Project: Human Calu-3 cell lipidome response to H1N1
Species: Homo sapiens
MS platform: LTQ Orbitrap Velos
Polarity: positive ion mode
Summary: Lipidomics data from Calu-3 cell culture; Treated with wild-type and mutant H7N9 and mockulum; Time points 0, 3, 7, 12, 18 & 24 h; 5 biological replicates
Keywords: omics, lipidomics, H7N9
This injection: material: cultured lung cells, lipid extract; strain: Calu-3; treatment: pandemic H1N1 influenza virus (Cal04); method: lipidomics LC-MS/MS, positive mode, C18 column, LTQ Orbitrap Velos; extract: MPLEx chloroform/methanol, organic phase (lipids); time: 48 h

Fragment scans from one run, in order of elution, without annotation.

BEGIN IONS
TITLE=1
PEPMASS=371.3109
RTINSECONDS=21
111.052 4
128.977 23
147.026 23
241.086 28
259.113 100
330.929 3
353.360 6
354.985 27
END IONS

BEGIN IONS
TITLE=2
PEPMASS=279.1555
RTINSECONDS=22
95.084 13
98.974 23
107.083 16
109.100 19
121.100 15
134.053 11
135.115 15
149.021 100
151.145 11
160.967 12
179.031 19
181.031 16
255.913 14
261.219 22
END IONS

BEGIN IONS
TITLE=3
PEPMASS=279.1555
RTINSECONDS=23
123.099 2
149.030 21
167.118 10
205.045 100
220.959 2
223.185 2
233.221 4
235.052 6
236.893 3
237.925 10
238.860 5
243.184 4
251.312 3
261.182 22
261.989 5
END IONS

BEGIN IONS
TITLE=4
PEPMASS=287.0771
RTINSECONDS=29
174.937 4
177.035 100
178.132 2
205.054 3
213.018 3
241.140 4
245.981 3
251.162 2
269.205 13
270.208 10
END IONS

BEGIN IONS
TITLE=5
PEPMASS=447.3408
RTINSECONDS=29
138.990 6
149.021 13
179.033 15
181.032 5
184.971 2
224.993 2
229.088 3
264.879 2
316.853 4
318.852 17
328.847 3
356.896 17
358.894 45
367.746 3
389.775 4
391.096 2
405.785 3
406.787 3
407.784 100
417.779 20
421.185 2
END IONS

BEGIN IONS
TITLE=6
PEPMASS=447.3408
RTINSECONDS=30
141.076 56
149.027 12
167.103 17
245.035 4
264.994 4
289.096 100
307.209 58
338.832 6
340.887 4
357.152 5
358.977 4
360.774 4
371.022 4
383.338 10
384.233 7
384.853 4
386.983 15
388.124 7
389.956 5
402.825 9
406.852 7
410.017 4
419.281 3
422.229 7
428.807 7
430.047 33
431.123 30
441.264 7
END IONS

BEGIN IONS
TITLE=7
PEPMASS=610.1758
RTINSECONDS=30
149.043 10
167.053 2
221.081 22
227.922 4
229.921 4
239.091 7
281.047 10
285.006 12
299.058 14
318.852 5
355.065 100
400.978 7
415.030 10
418.989 4
489.045 3
END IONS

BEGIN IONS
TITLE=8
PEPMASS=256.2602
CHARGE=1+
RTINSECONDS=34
81.076 3
124.080 5
138.149 5
139.106 5
152.140 5
155.072 4
163.073 7
183.997 2
196.185 5
197.069 9
199.089 2
201.128 4
210.049 2
211.027 13
212.029 8
212.946 4
213.873 20
214.912 13
215.940 20
220.148 15
221.052 2
228.200 8
229.121 6
233.996 4
238.186 100
END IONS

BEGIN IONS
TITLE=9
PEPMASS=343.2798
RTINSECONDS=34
120.980 2
138.991 4
229.921 12
231.919 4
239.917 2
240.230 4
263.266 2
280.809 4
290.802 3
302.839 4
316.853 17
318.853 3
319.854 14
320.850 100
330.846 25
338.332 2
END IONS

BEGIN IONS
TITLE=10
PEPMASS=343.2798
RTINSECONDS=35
119.032 33
130.124 5
195.165 6
203.209 6
225.266 11
231.200 100
240.209 22
243.112 54
257.221 6
259.067 6
265.287 9
269.300 4
280.172 12
281.049 8
283.044 7
283.959 17
285.178 11
287.095 5
293.173 8
297.957 12
301.987 30
302.925 21
308.099 10
316.064 11
323.942 3
325.068 38
326.095 27
339.906 6
END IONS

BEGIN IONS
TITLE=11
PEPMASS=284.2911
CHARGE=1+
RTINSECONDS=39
122.946 10
127.154 4
137.012 5
143.966 3
154.991 7
160.928 5
167.154 3
172.827 3
179.117 4
183.073 4
197.179 3
207.264 6
209.985 3
211.989 5
213.097 8
222.116 7
223.940 5
226.097 5
229.200 6
235.858 4
239.143 23
240.964 5
242.882 10
246.936 5
249.236 5
266.212 62
267.173 100
268.332 5
END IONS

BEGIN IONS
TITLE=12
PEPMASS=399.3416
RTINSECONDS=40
90.908 5
98.984 7
101.059 43
101.095 7
108.972 6
111.043 100
123.076 6
129.053 89
143.008 17
192.207 6
199.070 90
234.044 5
255.192 7
281.985 7
299.158 17
341.028 6
358.859 8
367.741 50
376.740 9
377.736 24
END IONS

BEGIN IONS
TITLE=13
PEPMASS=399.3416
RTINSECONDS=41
110.940 3
129.012 11
198.985 5
255.085 100
273.127 25
299.074 52
300.114 2
335.801 3
339.014 2
340.905 4
343.343 3
355.059 2
357.810 6
358.757 5
381.083 11
381.943 9
END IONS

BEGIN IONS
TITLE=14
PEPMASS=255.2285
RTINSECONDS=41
93.069 6
95.084 41
97.100 10
100.906 3
102.090 4
107.084 10
109.100 25
111.115 8
121.099 19
123.115 21
135.115 19
137.130 8
138.990 8
140.989 17
141.125 5
149.130 15
163.146 7
195.134 11
201.160 5
219.208 12
227.922 76
231.884 10
231.918 100
237.182 9
237.217 8
237.917 17
241.914 25
255.228 57
END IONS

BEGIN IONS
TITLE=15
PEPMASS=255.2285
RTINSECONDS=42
99.098 3
123.124 2
125.090 2
129.126 3
137.062 5
141.128 3
163.102 2
171.060 5
195.189 14
207.180 2
211.051 5
213.182 3
213.995 3
219.233 18
237.211 100
END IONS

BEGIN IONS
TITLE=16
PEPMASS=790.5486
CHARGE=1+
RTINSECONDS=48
269.888 3
315.150 5
365.810 3
379.049 6
450.720 8
472.477 9
490.843 15
507.544 4
519.838 7
591.161 4
603.692 19
605.672 100
606.292 16
646.703 5
647.693 2
680.215 4
700.519 5
706.832 5
725.857 14
744.775 5
755.438 5
757.591 13
768.710 5
771.604 11
772.674 28
END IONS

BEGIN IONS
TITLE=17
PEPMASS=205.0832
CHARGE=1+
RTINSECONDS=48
114.979 6
116.994 9
117.950 10
121.099 11
131.084 6
135.114 14
138.991 22
143.009 13
145.024 7
146.033 62
149.131 9
151.019 6
159.041 8
159.115 11
161.056 100
163.035 45
163.072 6
163.965 11
164.043 25
174.039 8
178.022 23
187.109 14
188.020 10
189.062 11
191.146 5
196.881 6
205.086 22
END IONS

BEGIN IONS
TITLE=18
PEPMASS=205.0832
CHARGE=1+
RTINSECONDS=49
62.940 6
135.120 6
141.131 13
142.962 8
149.038 100
163.932 76
187.150 74
187.999 14
END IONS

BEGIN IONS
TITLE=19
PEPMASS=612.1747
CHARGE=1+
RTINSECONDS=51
136.004 7
144.999 8
149.043 31
150.041 7
151.039 10
221.081 38
222.083 8
223.076 18
227.919 8
229.921 12
239.093 15
241.087 10
281.050 12
283.042 16
285.005 17
287.004 20
299.058 15
300.056 7
301.055 11
320.848 11
355.064 52
356.064 44
357.062 100
416.058 7
417.029 9
454.499 8
539.918 7
578.054 6
END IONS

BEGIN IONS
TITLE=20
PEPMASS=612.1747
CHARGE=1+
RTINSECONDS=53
162.018 2
221.126 8
223.194 2
254.948 3
267.041 2
269.013 4
281.115 6
283.057 6
284.238 4
296.963 2
355.046 62
356.064 25
357.135 100
371.362 3
373.129 3
417.123 3
506.703 2
548.864 9
550.000 3
551.989 3
556.481 3
568.232 3
569.674 4
579.166 8
585.507 2
593.896 5
594.773 11
595.708 3
END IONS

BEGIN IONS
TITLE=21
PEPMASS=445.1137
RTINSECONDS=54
179.032 16
316.854 14
341.014 9
356.895 57
359.021 12
372.453 3
387.774 5
390.397 5
405.785 100
415.781 16
421.848 6
END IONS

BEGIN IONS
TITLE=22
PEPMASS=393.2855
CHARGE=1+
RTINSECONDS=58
72.089 19
113.138 38
149.073 74
150.037 65
151.098 60
168.094 16
169.009 25
261.116 33
262.104 27
263.138 13
275.132 14
279.229 16
280.160 77
281.183 90
283.096 13
295.150 12
308.041 16
330.165 23
332.938 18
334.973 25
348.864 21
351.901 27
352.909 34
357.288 25
365.694 22
375.036 97
375.797 100
377.128 19
END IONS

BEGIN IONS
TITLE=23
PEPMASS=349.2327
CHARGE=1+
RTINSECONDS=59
137.083 3
149.067 23
151.034 7
167.041 4
205.077 5
209.024 5
233.031 100
247.125 72
248.941 13
251.090 28
262.095 5
265.199 6
286.026 9
286.976 15
289.011 11
290.071 12
291.304 5
303.208 5
304.033 10
305.094 5
307.140 7
308.924 12
317.251 7
322.025 4
331.363 46
332.144 38
345.727 3
349.229 8
END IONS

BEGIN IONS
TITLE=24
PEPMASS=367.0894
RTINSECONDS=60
117.046 6
177.126 3
228.274 2
233.163 11
241.074 2
248.199 2
251.132 2
254.912 4
270.022 3
277.290 4
283.002 2
284.935 10
293.296 4
303.912 11
304.863 5
305.948 3
306.911 2
307.797 4
309.003 100
318.811 2
323.023 3
325.405 13
326.164 2
331.181 7
339.165 5
340.045 51
349.179 37
350.023 10
END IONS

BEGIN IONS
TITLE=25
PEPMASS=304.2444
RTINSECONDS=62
89.023 10
112.993 31
128.105 6
162.868 5
176.039 12
176.828 6
191.995 6
213.090 18
220.110 7
228.235 4
231.995 9
243.076 10
258.207 12
263.284 3
267.705 6
276.308 18
276.952 9
277.797 12
286.090 55
287.138 100
END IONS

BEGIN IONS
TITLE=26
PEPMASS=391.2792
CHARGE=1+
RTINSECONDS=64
71.096 6
113.038 27
148.945 80
166.978 15
260.990 25
279.069 100
279.779 2
373.042 3
END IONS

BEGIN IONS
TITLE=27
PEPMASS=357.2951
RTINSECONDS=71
115.037 21
227.921 6
267.964 40
268.966 2
298.842 6
316.853 100
317.857 4
326.848 23
END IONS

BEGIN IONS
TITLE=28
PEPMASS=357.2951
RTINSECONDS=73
114.983 34
132.993 24
227.195 22
245.106 100
297.128 3
315.921 10
316.901 5
339.044 11
340.041 7
341.168 2
END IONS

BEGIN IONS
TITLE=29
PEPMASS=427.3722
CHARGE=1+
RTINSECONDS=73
94.950 2
99.116 3
101.058 56
111.042 100
129.053 64
136.060 19
147.063 7
232.792 2
235.834 2
269.207 6
340.951 2
359.916 3
404.853 3
END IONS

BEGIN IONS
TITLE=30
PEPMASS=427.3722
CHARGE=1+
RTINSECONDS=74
111.028 5
128.976 15
141.160 3
268.149 3
269.173 100
287.180 30
409.032 3
410.160 3
END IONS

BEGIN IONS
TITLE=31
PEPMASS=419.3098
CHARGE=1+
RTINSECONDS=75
85.096 10
127.026 42
148.995 10
275.079 100
293.104 44
356.969 3
358.909 5
359.932 4
373.902 2
375.916 2
378.712 6
383.218 3
391.815 5
400.948 10
401.949 7
END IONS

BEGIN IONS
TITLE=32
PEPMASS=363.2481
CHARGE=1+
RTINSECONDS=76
99.116 31
149.044 10
233.157 2
245.945 2
247.084 100
265.038 17
279.003 2
299.765 4
303.211 3
319.771 3
321.850 5
345.005 21
346.129 7
END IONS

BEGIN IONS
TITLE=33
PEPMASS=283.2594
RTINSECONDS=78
95.084 13
97.100 5
104.990 7
108.995 4
109.100 16
111.114 5
117.056 4
121.100 5
123.115 11
133.084 11
135.114 11
149.130 5
223.021 5
227.922 21
237.917 5
247.238 12
259.966 23
265.211 12
265.247 9
278.809 45
283.259 100
END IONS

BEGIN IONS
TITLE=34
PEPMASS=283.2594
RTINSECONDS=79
123.139 4
125.031 2
127.156 3
133.043 4
135.177 3
167.159 2
169.097 3
177.139 14
191.154 3
197.156 5
204.078 3
219.242 3
223.205 2
227.202 4
237.151 13
239.223 2
240.084 3
241.148 2
241.868 5
243.043 2
247.252 20
248.214 7
250.768 6
263.269 2
265.310 100
266.306 5
267.240 3
END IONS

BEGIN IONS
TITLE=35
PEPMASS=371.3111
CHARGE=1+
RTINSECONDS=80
99.977 4
101.058 38
111.043 83
120.981 4
129.053 100
132.996 4
146.895 4
147.063 13
195.033 14
247.135 4
285.007 7
316.852 14
348.898 8
361.955 10
END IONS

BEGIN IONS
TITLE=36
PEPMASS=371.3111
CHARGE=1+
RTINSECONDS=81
111.023 3
128.987 24
147.000 17
241.091 33
259.125 100
353.132 8
354.017 3
355.042 16
END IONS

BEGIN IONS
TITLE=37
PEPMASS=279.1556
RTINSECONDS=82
95.084 15
99.079 15
149.021 100
227.921 13
229.920 31
255.913 12
261.218 30
277.151 13
END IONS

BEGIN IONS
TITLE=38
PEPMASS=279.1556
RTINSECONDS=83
149.071 24
167.045 17
169.186 2
204.972 100
219.055 5
237.932 9
243.259 5
251.247 2
261.133 26
261.961 3
END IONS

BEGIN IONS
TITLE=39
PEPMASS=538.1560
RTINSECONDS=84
270.055 2
281.025 10
282.013 3
282.963 12
299.149 2
474.957 2
476.816 3
478.462 5
493.571 3
496.822 3
505.136 37
519.767 10
521.089 100
532.785 2
END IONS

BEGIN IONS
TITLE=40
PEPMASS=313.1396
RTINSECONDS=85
91.054 32
94.930 19
101.058 35
111.042 80
115.962 25
129.053 51
139.904 15
183.099 52
251.300 19
255.885 53
271.164 51
276.812 35
280.808 100
282.200 20
290.805 54
299.807 20
307.224 21
END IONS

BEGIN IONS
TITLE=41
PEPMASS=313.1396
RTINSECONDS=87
91.028 31
122.991 8
128.973 12
133.000 6
148.968 20
174.856 6
183.149 100
185.078 9
191.139 9
196.253 17
201.137 36
205.046 72
206.062 11
213.244 8
217.209 8
232.977 8
235.233 9
239.135 37
241.117 31
253.148 12
254.724 16
267.241 40
268.131 18
271.989 20
281.317 17
293.233 15
295.048 43
296.022 17
END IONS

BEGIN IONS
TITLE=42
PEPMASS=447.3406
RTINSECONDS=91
138.991 4
140.989 3
142.134 2
149.021 9
151.026 2
159.073 2
172.101 3
179.032 15
181.031 5
209.982 2
316.856 3
318.851 15
328.847 4
342.163 2
356.894 14
358.893 52
374.266 2
389.769 6
390.251 2
407.783 100
417.778 16
END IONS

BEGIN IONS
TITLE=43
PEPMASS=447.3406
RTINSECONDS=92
99.108 20
124.122 6
141.073 85
149.022 15
165.173 5
179.069 9
289.146 100
307.210 70
349.259 5
362.023 7
365.193 5
367.050 4
367.978 6
369.291 9
383.963 7
384.967 8
386.917 7
387.801 5
402.225 8
402.988 8
405.806 17
406.716 7
417.220 8
420.916 9
429.023 24
429.749 6
431.036 63
431.937 6
END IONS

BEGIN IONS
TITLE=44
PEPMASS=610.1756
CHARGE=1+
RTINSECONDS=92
149.043 20
167.053 3
221.081 29
225.040 3
227.920 2
229.921 3
239.091 13
266.995 5
268.974 2
281.046 15
285.005 31
299.058 17
318.851 2
344.972 6
355.065 100
373.073 2
400.977 11
415.030 9
418.989 6
END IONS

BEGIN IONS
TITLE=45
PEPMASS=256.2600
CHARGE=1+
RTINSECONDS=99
83.092 3
128.098 6
140.021 8
142.018 3
149.992 3
158.085 4
195.116 7
196.000 6
197.052 7
197.967 4
200.251 8
211.134 6
212.964 5
215.012 13
215.905 29
238.168 100
239.132 77
240.236 2
END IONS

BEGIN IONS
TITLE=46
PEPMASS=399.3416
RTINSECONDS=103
111.084 2
129.052 14
199.109 8
255.130 100
273.149 17
287.169 3
299.106 71
338.804 5
339.996 3
341.065 5
343.314 3
354.764 4
357.835 5
358.877 5
371.900 2
380.943 11
381.984 9
390.787 3
END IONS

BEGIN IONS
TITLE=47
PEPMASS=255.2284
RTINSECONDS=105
95.084 13
97.100 5
109.100 14
121.099 7
123.115 11
127.110 3
135.115 7
137.130 5
140.989 4
149.130 8
166.209 3
173.866 3
191.175 3
195.135 5
208.887 3
209.911 4
213.904 3
219.167 3
219.207 16
227.922 32
231.043 2
231.876 4
231.918 66
237.181 9
237.218 6
237.917 6
241.914 19
255.228 100
END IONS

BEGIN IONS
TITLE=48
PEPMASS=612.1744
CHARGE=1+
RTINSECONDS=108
105.949 5
117.935 6
142.180 7
149.043 29
221.081 31
222.084 7
223.077 14
226.820 6
239.092 13
268.990 7
281.048 15
285.007 20
286.008 8
287.004 21
299.059 16
300.055 9
301.054 18
320.850 7
330.706 6
355.065 65
356.066 42
357.063 100
402.975 9
417.032 8
420.986 9
471.018 6
504.503 6
525.497 6
END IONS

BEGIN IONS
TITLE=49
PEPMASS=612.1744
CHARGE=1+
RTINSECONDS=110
211.893 4
222.094 2
281.101 3
282.065 2
283.039 5
339.188 3
355.133 55
356.055 45
357.150 100
370.941 7
373.120 6
405.799 2
417.190 4
418.730 3
490.819 2
497.707 2
498.956 2
505.092 5
527.336 7
548.964 3
551.746 14
567.872 6
568.682 3
576.064 3
579.203 9
593.808 12
594.958 12
602.947 2
END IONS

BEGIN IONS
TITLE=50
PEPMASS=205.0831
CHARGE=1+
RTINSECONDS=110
111.016 12
121.099 21
135.115 18
138.991 37
146.032 55
149.129 16
159.113 18
161.056 100
162.926 24
163.002 20
163.035 34
163.965 26
164.043 22
174.037 21
178.021 13
187.108 29
205.082 69
END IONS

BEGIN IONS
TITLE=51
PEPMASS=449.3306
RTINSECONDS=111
96.110 4
106.890 5
109.075 9
179.033 9
197.934 3
246.116 4
285.864 4
296.948 4
318.851 9
320.850 5
320.906 4
358.893 32
360.891 26
365.724 4
378.361 4
408.782 6
409.781 100
419.777 13
444.086 4
END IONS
